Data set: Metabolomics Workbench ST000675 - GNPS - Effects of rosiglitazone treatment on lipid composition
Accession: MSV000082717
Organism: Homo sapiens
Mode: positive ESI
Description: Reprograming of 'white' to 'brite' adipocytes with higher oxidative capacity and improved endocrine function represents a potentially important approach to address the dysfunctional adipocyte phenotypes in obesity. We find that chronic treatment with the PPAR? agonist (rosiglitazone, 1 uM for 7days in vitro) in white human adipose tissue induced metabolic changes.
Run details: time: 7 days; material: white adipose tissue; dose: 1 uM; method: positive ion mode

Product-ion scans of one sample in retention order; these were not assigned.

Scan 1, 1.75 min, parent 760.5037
760.499	999
309.278	268
751.980	245
752.003	82
133.089	65
265.252	50
331.171	39
283.177	24
177.112	22
743.494	20
327.194	13
121.100	12
532.341	8
371.239	7
89.059	7
287.156	6
239.146	6

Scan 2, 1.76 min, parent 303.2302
303.227	999
286.247	192
181.015	62
125.054	58
95.089	56
175.153	53
138.968	41
268.192	38
243.076	36
226.124	35
201.139	33
254.218	32
193.119	32
139.111	27
208.172	25
183.028	23
154.912	21
83.046	21
81.071	21
135.119	20
243.054	18
209.088	17

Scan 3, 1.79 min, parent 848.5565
848.559	999
309.281	219
840.029	175
831.527	36
795.516	20
804.315	18
568.262	17
831.472	16
397.313	14
679.496	14
353.320	14
549.482	13
89.058	9
564.466	9
221.141	8
331.179	7
830.552	5

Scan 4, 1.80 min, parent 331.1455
220.125	999
235.149	722
331.146	259
313.151	145
314.156	109
149.022	94
98.986	81
150.027	67
176.987	55
205.104	49
271.096	45
219.123	40
208.126	39
92.053	39
205.084	39
91.058	36
223.150	20
98.979	20

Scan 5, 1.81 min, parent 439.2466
319.194	999
439.245	625
379.219	236
320.194	118
161.127	82
263.126	71
379.137	34
133.063	33
101.026	33
107.090	28
135.085	27
207.097	25

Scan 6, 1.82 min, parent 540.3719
531.864	999
523.345	778
309.283	512
540.371	380
199.100	90
133.088	83
531.840	73
436.168	50
155.071	40
467.180	34
59.063	24

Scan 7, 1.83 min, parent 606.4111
606.415	999
597.903	526
309.278	476
589.392	419
326.218	217
325.217	170
548.310	160
133.085	156
239.148	153
597.876	109
532.333	105
375.207	99
111.043	63
548.369	60
433.163	59
331.187	41
456.811	36
247.245	36
589.306	28
243.113	27
177.107	23
97.103	22

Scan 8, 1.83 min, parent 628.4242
628.426	999
309.280	476
619.902	333
619.931	140
89.065	91
326.216	87
133.088	84
195.119	68
177.118	43
111.038	17

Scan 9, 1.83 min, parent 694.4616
694.462	999
309.278	401
685.951	343
677.433	155
579.537	102
133.088	78
588.301	66
184.067	55
177.119	54
419.245	44
331.181	39
221.137	32
579.548	26
548.290	25
287.148	23
375.199	21
579.528	20
89.061	18

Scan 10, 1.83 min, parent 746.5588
746.563	999
532.345	249
547.332	180
473.268	123
532.324	107
89.060	58
327.207	37
729.519	28
133.087	24

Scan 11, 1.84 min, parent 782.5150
782.513	999
309.277	419
774.009	388
532.337	162
765.498	132
473.269	91
133.087	63
765.469	60
155.076	43
764.266	36
697.397	34
327.192	31
287.152	29
89.067	21
459.374	19
195.128	18
177.113	14
774.041	12

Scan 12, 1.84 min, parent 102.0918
60.048	999
102.094	934
60.085	170
58.068	93
74.100	70
72.082	26

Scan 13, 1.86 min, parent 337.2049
320.285	999
319.198	853
295.209	208
319.304	144
182.993	54

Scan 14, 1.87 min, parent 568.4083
510.354	999
184.073	119
568.407	105
492.344	56

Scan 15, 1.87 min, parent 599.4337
319.193	999
599.436	657
219.174	571
511.381	428
531.271	291
526.289	290
119.089	241
346.167	235
104.107	225
184.077	43

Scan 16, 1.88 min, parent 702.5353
702.527	999
532.330	284
177.102	105
353.211	66
503.300	59
133.085	20

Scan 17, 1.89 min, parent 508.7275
491.373	999
367.296	524
367.282	432
118.121	122

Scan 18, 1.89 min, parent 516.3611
516.360	999
457.292	486
413.264	112
161.021	72
104.112	23

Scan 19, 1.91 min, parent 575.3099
575.311	999
533.344	606
473.271	414
59.065	212
451.218	167
533.325	91
554.300	46
532.318	45
532.364	45

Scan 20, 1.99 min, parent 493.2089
433.153	999
377.093	330
335.177	289
321.029	172
279.114	154
223.052	133
271.205	105
215.143	67
493.208	43
243.178	27
213.165	26
159.078	24

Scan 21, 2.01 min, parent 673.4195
673.428	999
143.155	810
143.120	143
656.336	102
309.283	70
655.926	68
310.280	58
611.260	49
664.939	34
177.109	26

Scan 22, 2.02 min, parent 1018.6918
1018.681	999
1001.655	724
309.279	113
913.616	29
675.475	23
763.514	22
957.610	21
631.454	18

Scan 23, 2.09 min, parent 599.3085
599.310	999
531.275	769
119.087	144
69.046	123
111.091	75
477.139	60
411.181	58
263.125	43
582.241	43
397.198	36
133.068	35
307.117	27
397.208	23
435.128	19
263.135	18

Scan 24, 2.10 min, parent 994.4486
489.218	999
994.453	667
433.154	355
506.248	307
377.090	220
865.320	202
921.371	98
977.409	56
321.035	51
977.438	33

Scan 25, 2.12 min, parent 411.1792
411.177	999
310.173	606
133.067	275
369.103	83
351.194	41
105.068	22

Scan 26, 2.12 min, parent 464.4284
171.141	999
446.306	505
310.309	358
464.431	350
292.295	341
390.281	241
404.174	218
88.115	205
429.329	197
303.228	165
423.332	112
363.218	103
431.093	84
429.091	84
74.101	58
292.309	45
447.349	29
423.307	28
95.082	26

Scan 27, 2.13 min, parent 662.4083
132.138	999
259.173	304
184.069	151
86.098	62
132.111	51

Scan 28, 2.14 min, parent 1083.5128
553.254	999
1083.513	312

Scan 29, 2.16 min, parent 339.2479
158.996	999
98.977	552
219.013	352
59.062	183
114.953	170
102.095	160
81.070	107
121.099	87

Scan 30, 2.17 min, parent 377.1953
377.198	999
317.186	346
295.189	144
256.967	142
295.203	133
321.024	124
336.219	72
304.899	69
313.204	35
278.913	33
280.936	17
195.125	14
147.021	12

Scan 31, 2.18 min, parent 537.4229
537.427	999
282.053	632
59.065	621
477.276	411
459.223	255
281.049	249
433.348	248
335.203	218
520.145	203
279.243	199
416.041	182
417.134	121
520.158	68
477.153	65
307.103	52

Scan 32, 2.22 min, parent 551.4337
534.292	999
295.192	441
551.433	390
119.086	267
238.175	146
120.092	141
237.164	100
491.302	79
449.240	75
133.066	74
238.163	55
406.184	48
134.067	41
265.129	39
120.083	38

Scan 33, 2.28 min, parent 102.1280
102.130	999
60.048	771
60.086	121
74.097	59
58.069	56
72.081	16

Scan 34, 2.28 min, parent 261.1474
98.979	999
140.005	520
261.151	444
99.979	439
141.006	326
220.058	326
160.045	313
159.994	278
159.038	69

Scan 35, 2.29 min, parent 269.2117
251.206	999
109.105	549
227.133	475
91.053	301
57.080	238
81.071	189
195.146	147
143.167	126

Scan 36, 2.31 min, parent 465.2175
235.147	999
331.144	848
220.122	399
465.213	284
223.154	166
361.205	138
225.061	104
119.087	102
237.164	80
405.225	63
387.009	61
250.132	49
281.105	35
237.150	32
197.070	29
405.199	21

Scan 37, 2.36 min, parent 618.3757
336.188	999
618.380	529
88.111	208
601.334	88
133.084	21

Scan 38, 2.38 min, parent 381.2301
321.211	999
381.234	125
339.215	22

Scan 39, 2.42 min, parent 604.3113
604.312	999
322.223	134
321.207	119
322.208	18

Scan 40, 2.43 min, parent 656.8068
639.312	999
583.249	381
637.302	326
581.242	127
582.242	96
527.187	70
656.813	57
526.180	39
525.179	34
337.023	32
654.328	27
638.308	23
394.087	20

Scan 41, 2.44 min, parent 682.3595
682.360	999
637.301	220
581.241	117
525.177	33
337.022	8
393.090	8
469.115	6
680.196	6

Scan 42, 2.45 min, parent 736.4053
736.407	999
100.113	105
83.089	9
659.274	5

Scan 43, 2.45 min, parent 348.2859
113.064	999
331.012	829
176.994	620
98.987	579
313.276	347
174.986	260
253.007	234
330.988	178
331.190	89

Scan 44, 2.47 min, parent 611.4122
611.416	999
526.275	211
217.096	34
507.205	26
356.078	22

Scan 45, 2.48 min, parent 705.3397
705.337	999
645.317	119
69.046	101
664.252	65
660.299	48

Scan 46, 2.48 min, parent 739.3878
638.308	999
102.130	673
659.290	498
637.311	341
582.243	284
103.089	245
581.243	228
102.092	173
103.130	144
526.183	137
581.266	72
311.294	53
679.269	52
526.200	46
60.087	39

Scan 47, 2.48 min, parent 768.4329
768.432	999
132.139	859
660.288	149
637.310	55
706.248	39
637.279	37
130.161	33
581.239	17

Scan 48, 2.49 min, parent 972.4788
637.302	999
972.475	261
654.330	261
581.241	174
525.179	31

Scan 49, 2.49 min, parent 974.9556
637.302	999
659.285	769
974.948	752
654.330	193
581.240	175
638.305	123
639.308	102
640.312	72
655.324	30
966.452	26
525.184	25
656.346	24

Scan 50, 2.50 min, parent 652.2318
635.287	999
311.293	306
643.430	230
579.219	179
643.315	126
635.262	125
281.099	125
581.227	119
525.180	114
638.286	63
635.412	62
579.251	60
361.159	47

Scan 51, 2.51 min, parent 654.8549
637.302	999
581.241	564
638.309	245
525.180	169
582.246	82
337.024	55
393.087	50
469.117	32

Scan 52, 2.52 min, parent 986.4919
682.357	999
637.302	909
986.487	496
654.329	223
581.242	120
659.284	35
660.282	27
676.259	21
638.313	21

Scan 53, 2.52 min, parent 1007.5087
637.299	999
724.408	932
1007.511	210
581.240	174
654.336	136
682.369	78
659.288	55
654.314	55
718.241	53
695.370	41
947.521	40
947.491	39
638.309	38
696.371	36
88.113	35

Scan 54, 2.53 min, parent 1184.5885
531.272	999
1184.593	495
548.301	137
397.203	50
637.303	45
411.182	29
119.085	24

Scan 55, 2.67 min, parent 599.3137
531.273	999
599.308	917
119.087	249
69.048	154
397.197	142
263.128	94
307.121	74
411.180	62
133.067	50
537.019	49
555.239	45
279.120	42
493.178	35
539.016	34
537.117	29
219.180	25
235.147	24
111.047	21

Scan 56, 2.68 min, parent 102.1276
102.130	999
60.048	733
60.085	147
58.069	66
74.099	52
72.087	21

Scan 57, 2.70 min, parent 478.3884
88.113	999
478.382	703
443.314	49
207.032	34
371.097	22

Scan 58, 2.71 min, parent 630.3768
630.377	999
531.274	566
100.113	159
119.088	118
397.195	81
411.176	45
263.130	39
133.067	26
411.201	21
326.967	16
83.089	13

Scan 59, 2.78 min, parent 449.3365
449.335	999
59.063	396
59.071	77
344.918	73
299.016	51
366.225	37

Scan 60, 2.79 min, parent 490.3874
490.382	999
449.292	469
100.111	409
83.089	90
473.279	53
